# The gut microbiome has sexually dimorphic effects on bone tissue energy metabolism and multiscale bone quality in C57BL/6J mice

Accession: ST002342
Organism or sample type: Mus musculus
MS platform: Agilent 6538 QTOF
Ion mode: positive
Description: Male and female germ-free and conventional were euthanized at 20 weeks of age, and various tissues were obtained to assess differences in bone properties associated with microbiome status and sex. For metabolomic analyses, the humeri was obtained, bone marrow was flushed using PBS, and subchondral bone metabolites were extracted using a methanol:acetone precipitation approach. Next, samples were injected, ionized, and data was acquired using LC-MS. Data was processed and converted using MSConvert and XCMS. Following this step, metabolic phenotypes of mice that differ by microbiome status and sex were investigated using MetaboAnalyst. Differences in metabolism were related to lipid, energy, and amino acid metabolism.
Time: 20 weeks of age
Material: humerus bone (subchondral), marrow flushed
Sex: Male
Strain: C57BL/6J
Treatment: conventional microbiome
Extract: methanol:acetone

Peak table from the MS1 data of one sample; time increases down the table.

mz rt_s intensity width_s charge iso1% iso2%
114.914 988 1.0e3 10 - - -
120.964 989 2.9e3 23 - - -
120.078 989 2.0e3 27 - - -
215.083 991 1.1e3 10 - - -
217.097 992 3.8e3 48 - - -
162.916 992 1.4e3 15 - - -
134.887 992 1.1e3 11 - - -
164.925 994 2.1e3 5 - - -
111.940 994 1.9e3 44 - - -
276.886 994 1.1e3 12 - - -
193.972 995 1.2e3 18 - - -
134.940 996 1.2e3 31 - - -
269.129 996 9.4e2 14 - - -
198.909 998 2.0e3 53 - - -
226.901 998 2.0e3 101 - - -
301.134 998 1.7e3 59 - - -
239.234 998 1.1e3 7 - - -
114.914 998 9.9e2 14 - - -
102.007 998 8.6e2 7 - - -
110.067 999 2.8e3 63 - - -
244.910 999 2.6e3 14 - - -
176.926 999 1.6e3 23 - - -
102.937 999 1.4e3 19 - - -
193.159 999 1.2e3 8 - - -
130.982 1000 1.5e3 20 - - -
148.110 1002 1.4e3 22 - - -
111.011 1002 9.7e2 12 - - -
138.101 1003 4.5e3 20 - - -
114.088 1003 1.3e3 19 - - -
305.154 1004 1.9e3 16 - - -
106.062 1004 1.5e3 292 - - -
126.961 1004 1.4e3 12 - - -
142.945 1004 1.1e3 33 - - -
141.957 1006 3.6e3 37 - - -
158.972 1007 1.9e3 87 - - -
168.946 1007 1.6e3 12 - - -
193.991 1007 1.2e3 26 - - -
113.939 1007 1.2e3 12 - - -
301.134 1009 1.5e3 31 - - -
150.123 1010 1.1e3 11 - - -
126.965 1011 2.0e3 11 - - -
218.915 1011 1.4e3 14 - - -
133.004 1011 1.3e3 16 - - -
138.961 1011 1.1e3 11 - - -
214.136 1013 1.2e3 11 - - -
288.918 1013 1.2e3 8 - - -
143.991 1014 1.7e3 18 - - -
138.097 1015 4.0e3 18 - - -
245.095 1015 1.4e3 27 - - -
201.883 1015 1.2e3 35 - - -
113.935 1015 1.0e3 14 - - -
1543.936 1015 9.2e2 12 - - -
100.074 1017 1.5e3 23 - - -
105.008 1017 1.4e3 25 - - -
112.987 1017 1.2e3 14 - - -
193.923 1017 1.2e3 25 - - -
244.915 1019 3.4e3 200 - - -
105.940 1019 1.4e3 5 - - -
297.164 1019 8.8e2 14 - - -
137.106 1021 1.6e3 8 - - -
130.155 1021 1.6e3 35 - - -
231.249 1021 1.4e3 19 - - -
110.056 1021 1.3e3 18 - - -
215.119 1021 1.1e3 18 - - -
276.886 1021 1.1e3 8 - - -
164.925 1022 1.6e3 12 - - -
126.997 1022 1.4e3 27 - - -
160.176 1022 1.2e3 16 - - -
184.883 1022 1.1e3 16 - - -
214.915 1023 3.1e3 59 - - -
262.918 1023 1.1e3 18 - - -
217.103 1025 4.0e3 31 - - -
114.951 1025 2.4e3 15 - - -
347.125 1025 1.3e3 11 - - -
270.912 1026 1.3e3 41 - - -
138.101 1028 4.9e3 5 - - -
149.042 1028 1.5e3 20 - - -
137.102 1029 1.8e3 8 - - -
126.961 1030 1.4e3 10 - - -
193.991 1030 1.1e3 7 - - -
290.938 1032 1.2e3 16 - - -
114.914 1033 1.5e3 22 - - -
141.953 1034 3.3e3 26 - - -
158.959 1034 1.8e3 40 - - -
289.119 1034 1.2e3 12 - - -
178.024 1036 1.6e3 12 - - -
111.940 1036 1.6e3 12 - - -
215.119 1037 1.2e3 14 - - -
1543.935 1037 1.1e3 20 - - -
126.997 1037 9.7e2 11 - - -
100.928 1038 3.5e3 49 - - -
294.896 1038 1.9e3 89 - - -
226.901 1040 1.5e3 22 - - -
126.965 1040 1.5e3 18 - - -
110.056 1040 1.4e3 26 - - -
239.234 1040 1.3e3 14 - - -
245.127 1040 9.8e2 14 - - -
217.097 1041 4.0e3 30 - - -
138.097 1041 3.5e3 15 - - -
99.998 1041 2.2e3 331 - - -
120.952 1041 1.1e3 12 - - -
137.106 1043 1.9e3 8 - - -
105.940 1043 1.3e3 8 - - -
134.988 1043 1.3e3 18 - - -
285.276 1044 2.1e3 68 - - -
126.062 1044 1.3e3 26 - - -
176.986 1044 1.3e3 15 - - -
134.891 1044 1.0e3 10 - - -
110.941 1045 2.5e3 33 - - -
114.955 1045 2.5e3 49 - - -
142.945 1045 1.5e3 25 - - -
152.901 1045 1.2e3 11 - - -
138.961 1048 1.3e3 14 - - -
258.247 1048 1.1e3 8 - - -
156.957 1049 1.4e3 16 - - -
231.249 1049 1.3e3 14 - - -
100.939 1051 3.0e3 30 - - -
218.915 1051 1.5e3 14 - - -
138.101 1052 3.4e3 20 - - -
240.953 1052 2.5e3 98 - - -
110.974 1052 1.4e3 20 - - -
168.951 1055 2.4e3 65 - - -
193.972 1055 1.5e3 23 - - -
160.176 1055 1.3e3 11 - - -
102.937 1056 2.3e3 56 - - -
150.123 1058 1.5e3 44 - - -
134.940 1059 1.7e3 49 - - -
148.906 1059 1.1e3 10 - - -
120.968 1060 4.4e3 10 - - -
123.027 1060 9.2e2 15 - - -
141.957 1062 3.8e3 27 - - -
158.972 1062 2.6e3 42 - - -
381.291 1062 1.3e3 84 - - -
161.977 1063 1.7e3 94 - - -
120.949 1063 1.2e3 8 - - -
178.024 1064 1.5e3 23 - - -
168.946 1066 2.1e3 12 - - -
139.002 1066 1.7e3 10 - - -
143.995 1066 1.7e3 53 - - -
108.957 1067 3.4e3 119 - - -
193.923 1067 1.4e3 12 - - -
102.127 1067 1.1e3 12 - - -
126.997 1068 1.6e3 20 - - -
105.940 1068 1.5e3 8 - - -
305.148 1070 1.4e3 10 - - -
162.903 1070 1.1e3 22 - - -
214.910 1071 3.1e3 11 - - -
110.970 1071 1.2e3 19 - - -
295.188 1071 1.1e3 14 - - -
111.943 1073 2.0e3 15 - - -
175.915 1073 1.7e3 40 - - -
111.011 1074 1.1e3 20 - - -
138.097 1075 2.9e3 38 - - -
220.932 1075 2.2e3 67 - - -
114.088 1075 1.4e3 5 - - -
204.884 1075 1.4e3 19 - - -
116.992 1077 2.2e3 44 - - -
305.239 1077 1.4e3 61 - - -
111.940 1078 2.7e3 22 - - -
1259.932 1078 2.1e3 296 - - -
145.925 1079 1.2e3 14 - - -
305.154 1081 1.9e3 14 - - -
110.974 1081 1.5e3 11 - - -
267.261 1081 1.3e3 8 - - -
102.127 1081 1.2e3 15 - - -
243.936 1081 1.2e3 19 - - -
231.905 1081 1.1e3 19 - - -
124.963 1082 5.5e3 245 - - -
217.103 1082 3.9e3 44 - - -
105.940 1082 1.6e3 14 - - -
172.861 1082 1.5e3 18 - - -
220.927 1082 1.4e3 8 - - -
148.110 1082 9.6e2 8 - - -
138.101 1083 2.7e3 11 - - -
120.078 1083 1.8e3 27 - - -
1521.952 1083 1.5e3 328 - - -
107.006 1085 2.8e3 248 - - -
102.951 1085 2.3e3 90 - - -
214.915 1086 4.2e3 199 - - -
134.940 1086 1.8e3 22 - - -
111.940 1088 2.2e3 10 - - -
149.042 1088 1.4e3 19 - - -
158.972 1089 2.6e3 35 - - -
245.095 1089 1.3e3 10 - - -
126.997 1090 2.1e3 50 - - -
114.088 1090 1.2e3 10 - - -
150.908 1090 1.1e3 8 - - -
231.905 1092 1.5e3 11 - - -
104.051 1092 1.1e3 18 - - -
168.951 1093 3.1e3 133 - - -
126.124 1093 2.5e3 76 - - -
204.889 1093 1.8e3 14 - - -
226.901 1093 1.7e3 34 - - -
168.933 1094 3.5e3 84 - - -
110.970 1094 1.7e3 15 - - -
150.929 1094 1.5e3 15 - - -
149.905 1094 1.3e3 14 - - -
111.011 1096 1.4e3 29 - - -
342.231 1096 1.2e3 12 - - -
193.928 1097 1.8e3 14 - - -
112.987 1097 1.6e3 37 - - -
105.008 1097 1.6e3 16 - - -
147.087 1098 2.2e3 29 - - -
1243.969 1098 2.0e3 14 - - -
120.949 1098 1.9e3 25 - - -
123.073 1100 1.4e3 8 - - -
118.907 1101 3.8e3 113 - - -
158.976 1101 2.4e3 19 - - -
226.906 1101 1.5e3 12 - - -
111.965 1101 1.4e3 19 - - -
215.083 1102 1.0e3 10 - - -
116.947 1104 1.4e3 26 - - -
231.249 1104 1.4e3 15 - - -
138.097 1105 2.6e3 12 - - -
175.915 1107 2.7e3 124 - - -
305.148 1107 1.8e3 14 - - -
243.936 1107 1.7e3 34 - - -
204.884 1107 1.6e3 7 - - -
120.968 1108 8.2e3 54 - - -
122.946 1108 5.6e3 219 - - -
161.981 1108 1.7e3 20 - - -
285.276 1109 2.5e3 41 - - -
143.995 1109 1.9e3 29 - - -
269.129 1109 9.7e2 12 - - -
353.263 1111 2.6e3 128 - - -
126.957 1111 1.8e3 14 - - -
114.985 1111 1.0e3 18 - - -
110.005 1112 3.8e3 204 - - -
110.056 1112 2.2e3 19 - - -
381.291 1112 1.3e3 44 - - -
297.164 1112 1.2e3 25 - - -
102.951 1115 2.9e3 19 - - -
191.938 1115 1.6e3 14 - - -
295.188 1115 1.4e3 22 - - -
149.935 1115 1.4e3 18 - - -
126.062 1115 1.2e3 11 - - -
141.953 1116 9.4e3 38 - - -
134.891 1116 2.7e3 69 - - -
276.886 1116 1.4e3 12 - - -
248.893 1116 1.1e3 18 - - -
162.903 1116 1.1e3 10 - - -
217.103 1117 4.1e3 29 - - -
138.101 1119 2.1e3 20 - - -
140.956 1120 8.8e3 278 - - -
149.901 1122 1.8e3 19 - - -
138.994 1123 3.0e3 170 - - -
111.940 1123 2.7e3 23 - - -
120.952 1123 2.0e3 19 - - -
301.134 1123 2.0e3 270 - - -
105.008 1123 1.6e3 18 - - -
266.954 1123 1.3e3 16 - - -
132.099 1123 1.3e3 18 - - -
137.962 1124 4.0e3 104 - - -
285.271 1124 2.4e3 8 - - -
130.962 1124 1.0e3 7 - - -
172.856 1126 2.0e3 45 - - -
115.956 1128 9.3e3 215 1 16 -
110.941 1128 5.8e3 165 - - -
114.955 1128 4.9e3 166 - - -
120.903 1128 1.8e3 42 - - -
131.927 1130 7.9e3 168 - - -
133.924 1130 3.9e3 170 - - -
111.943 1130 2.4e3 8 - - -
150.912 1130 2.2e3 155 - - -
150.933 1130 2.1e3 16 - - -
120.078 1130 1.7e3 25 - - -
177.950 1130 1.5e3 26 - - -
115.975 1131 4.2e3 196 - - -
198.909 1131 1.8e3 15 - - -
156.957 1131 1.5e3 18 - - -
111.011 1131 1.4e3 18 - - -
114.914 1131 1.4e3 10 - - -
230.884 1132 5.0e3 176 - - -
208.906 1132 2.4e3 106 - - -
305.239 1134 1.3e3 20 - - -
243.936 1134 1.3e3 10 - - -
107.947 1137 8.2e3 178 - - -
128.948 1137 3.5e3 95 - - -
158.972 1137 3.3e3 79 - - -
138.097 1137 2.2e3 22 - - -
132.063 1137 2.0e3 90 - - -
100.074 1137 1.5e3 68 - - -
142.974 1138 3.7e3 131 - - -
201.883 1138 2.6e3 80 - - -
124.012 1138 2.4e3 121 - - -
111.965 1138 2.0e3 117 - - -
134.988 1138 1.7e3 54 - - -
172.861 1138 1.5e3 8 - - -
210.906 1138 1.2e3 10 - - -
231.249 1138 1.1e3 15 - - -
138.961 1139 1.8e3 50 - - -
162.903 1139 1.3e3 18 - - -
141.957 1141 9.8e3 10 - - -
147.028 1141 3.1e3 67 - - -
112.987 1141 1.6e3 23 - - -
139.959 1141 1.4e3 12 - - -
102.053 1142 2.4e3 49 - - -
181.981 1143 5.9e3 289 - - -
246.857 1143 3.2e3 109 - - -
126.965 1143 1.7e3 11 - - -
226.906 1143 1.5e3 14 - - -
149.905 1143 1.5e3 15 - - -
217.097 1145 4.5e3 48 - - -
158.946 1145 2.5e3 56 - - -
130.962 1145 1.7e3 25 - - -
100.928 1146 9.0e3 193 - - -
193.991 1146 1.8e3 112 - - -
198.909 1146 1.5e3 10 - - -
192.937 1147 4.7e3 226 - - -
166.936 1147 4.5e3 199 - - -
102.951 1147 2.8e3 63 - - -
132.899 1149 3.2e3 155 - - -
133.008 1149 1.2e3 11 - - -
116.973 1150 5.0e3 112 - - -
134.940 1150 2.3e3 91 - - -
369.345 1150 9.4e2 15 - - -
120.968 1152 7.9e3 25 - - -
116.992 1152 2.8e3 178 - - -
135.001 1152 1.3e3 12 - - -
136.996 1153 7.2e3 157 - - -
214.910 1153 3.3e3 11 - - -
111.943 1153 2.9e3 15 - - -
193.923 1153 2.3e3 27 - - -
204.884 1153 1.5e3 15 - - -
123.007 1154 3.0e3 188 - - -
285.276 1154 2.9e3 10 - - -
1559.910 1156 1.5e3 238 - - -
156.957 1156 1.5e3 29 - - -
285.271 1157 2.7e3 11 - - -
132.099 1157 2.0e3 8 - - -
226.901 1157 2.0e3 49 - - -
116.947 1157 1.6e3 40 - - -
162.903 1157 1.3e3 11 - - -
146.077 1157 1.1e3 10 - - -
195.909 1158 3.1e3 64 - - -
110.056 1158 1.4e3 30 - - -
245.095 1158 1.3e3 8 - - -
120.964 1160 8.2e3 10 - - -
123.962 1160 7.9e3 193 - - -
172.856 1160 2.2e3 23 - - -
111.940 1160 2.1e3 7 - - -
220.932 1160 1.8e3 45 - - -
102.127 1160 1.4e3 11 - - -
120.949 1161 2.0e3 15 - - -
133.908 1161 1.3e3 14 - - -
266.954 1161 1.3e3 26 - - -
277.210 1161 1.1e3 12 - - -
149.905 1162 2.3e3 31 - - -
178.024 1162 1.9e3 86 - - -
113.939 1162 1.8e3 18 - - -
132.063 1162 1.6e3 151 - - -
126.062 1162 1.3e3 10 - - -
295.188 1162 1.1e3 11 - - -
116.988 1164 2.4e3 10 - - -
126.965 1164 2.2e3 38 - - -
111.011 1165 1.2e3 26 - - -
270.912 1167 1.6e3 89 - - -
100.953 1168 8.3e3 221 - - -
112.987 1168 1.5e3 27 - - -
342.231 1168 1.0e3 12 - - -
138.097 1169 2.8e3 15 - - -
193.928 1169 2.3e3 20 - - -
105.940 1169 1.8e3 12 - - -
121.968 1169 1.7e3 99 - - -
204.884 1169 1.4e3 59 - - -
266.954 1169 1.3e3 26 - - -
120.952 1169 1.2e3 11 - - -
1543.938 1169 1.0e3 15 - - -
217.103 1171 4.0e3 15 - - -
148.906 1171 1.1e3 15 - - -
240.958 1172 1.9e3 11 - - -
105.068 1172 1.4e3 10 - - -
243.936 1172 1.3e3 26 - - -
158.959 1173 2.5e3 106 - - -
143.995 1173 1.5e3 12 - - -
176.986 1175 1.7e3 10 - - -
149.021 1175 1.0e3 11 - - -
102.937 1176 4.5e3 142 - - -
152.901 1176 2.5e3 144 - - -
123.077 1176 1.4e3 12 - - -
111.943 1177 2.5e3 19 - - -
191.938 1177 2.1e3 99 - - -
126.997 1177 2.0e3 68 - - -
109.099 1177 1.0e3 12 - - -
285.276 1179 2.4e3 64 - - -
138.101 1179 1.6e3 8 - - -
133.008 1180 1.4e3 63 - - -
217.097 1183 3.7e3 12 - - -
130.982 1183 2.9e3 173 - - -
106.062 1184 9.1e2 11 - - -
120.949 1186 2.3e3 18 - - -
105.940 1186 1.3e3 12 - - -
220.870 1186 1.3e3 15 - - -
134.891 1187 2.7e3 59 - - -
215.083 1187 1.6e3 16 - - -
381.291 1187 1.2e3 12 - - -
1243.958 1188 2.7e3 215 - - -
305.148 1188 1.6e3 11 - - -
215.119 1188 1.2e3 14 - - -
132.099 1188 1.2e3 22 - - -
